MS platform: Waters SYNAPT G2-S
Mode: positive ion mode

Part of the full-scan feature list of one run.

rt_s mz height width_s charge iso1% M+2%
51 233.153 1.4e3 6 - - -
51 135.091 1.4e3 5 - - -
51 395.203 1.4e3 8 - - -
51 107.085 1.4e3 5 - - -
51 186.091 1.3e3 7 - - -
51 219.112 1.3e3 12 - - -
51 109.076 1.3e3 8 - - -
51 181.121 1.3e3 7 - - -
51 201.127 1.3e3 8 - - -
51 226.107 1.3e3 8 - - -
51 207.138 1.2e3 9 - - -
51 241.156 1.2e3 5 - - -
51 192.102 1.2e3 6 - - -
51 163.076 1.2e3 10 - - -
51 170.128 1.2e3 4 - - -
51 254.138 1.2e3 6 - - -
51 115.054 1.2e3 6 - - -
51 221.153 1.2e3 5 - - -
51 231.138 1.2e3 8 - - -
51 235.133 1.2e3 7 - - -
51 141.069 1.2e3 9 - - -
51 227.176 1.2e3 6 - - -
51 161.096 1.1e3 9 - - -
51 128.062 1.1e3 17 - - -
51 131.049 1.1e3 6 - - -
51 230.120 1.1e3 6 - - -
51 141.102 1.1e3 9 - - -
51 206.117 1.0e3 8 - - -
51 236.127 1.0e3 12 - - -
51 212.164 1.0e3 10 - - -
51 288.125 1.0e3 7 - - -
51 247.132 1.0e3 11 - - -
51 302.104 1.0e3 5 - - -
51 171.114 1.0e3 6 - - -
51 206.127 1.0e3 9 - - -
51 180.065 9.6e2 8 - - -
51 234.112 9.3e2 7 - - -
51 173.096 9.0e2 8 - - -
51 280.153 8.8e2 6 - - -
51 212.128 8.8e2 11 - - -
51 134.096 8.7e2 7 - - -
51 199.145 8.5e2 12 - - -
51 198.112 8.5e2 9 - - -
51 145.076 8.3e2 6 - - -
51 232.097 8.0e2 10 - - -
51 207.149 7.8e2 11 - - -
51 262.141 7.7e2 7 - - -
51 277.144 7.7e2 14 - - -
51 200.127 7.5e2 10 - - -
51 278.102 7.5e2 8 - - -
52 266.138 2.7e3 6 - - -
52 209.153 1.9e3 7 - - -
52 155.071 1.8e3 6 - - -
52 253.118 1.7e3 7 - - -
52 163.111 1.5e3 6 - - -
52 278.136 1.4e3 5 - - -
52 121.064 1.4e3 11 - - -
52 228.123 1.0e3 9 - - -
53 312.216 1.7e3 3 - - -
53 285.133 1.7e3 3 - - -
53 281.149 1.6e3 5 - - -
53 222.148 7.6e2 8 - - -
53 264.122 5.5e2 16 - - -
54 317.038 2.8e3 4 - - -
54 174.091 2.8e3 7 - - -
54 251.149 2.6e3 3 - - -
54 144.081 2.6e3 8 - - -
54 329.193 1.5e3 5 - - -
54 319.163 1.3e3 3 - - -
54 237.148 1.0e3 6 - - -
54 194.042 9.1e2 7 - - -
54 358.258 8.7e2 7 - - -
54 313.199 5.6e2 5 - - -
55 241.117 5.4e2 14 - - -
56 374.121 1.2e3 9 - - -
56 358.146 7.6e2 8 - - -
57 241.143 1.0e3 14 - - -
57 277.109 5.9e2 8 - - -
57 330.227 5.3e2 7 - - -
58 271.059 2.0e3 14 - - -
58 326.195 1.5e3 9 - - -
58 327.177 7.4e2 6 - - -
58 257.129 7.2e2 7 - - -
58 388.391 6.2e2 7 - - -
58 209.092 5.4e2 6 - - -
58 422.099 5.0e2 13 - - -
59 114.091 2.2e3 16 - - -
59 166.049 1.3e3 4 - - -
59 245.127 9.6e2 15 - - -
60 340.948 9.2e2 7 - - -
60 254.008 7.5e2 8 - - -
60 371.226 7.3e2 6 - - -
60 388.252 7.0e2 4 - - -
60 407.202 6.9e2 9 - - -
60 294.132 6.0e2 15 - - -
60 274.073 5.9e2 7 - - -
60 334.011 5.6e2 8 - - -
60 284.149 5.0e2 15 - - -
61 397.145 1.6e3 7 1 28 -
61 195.101 1.0e3 7 - - -
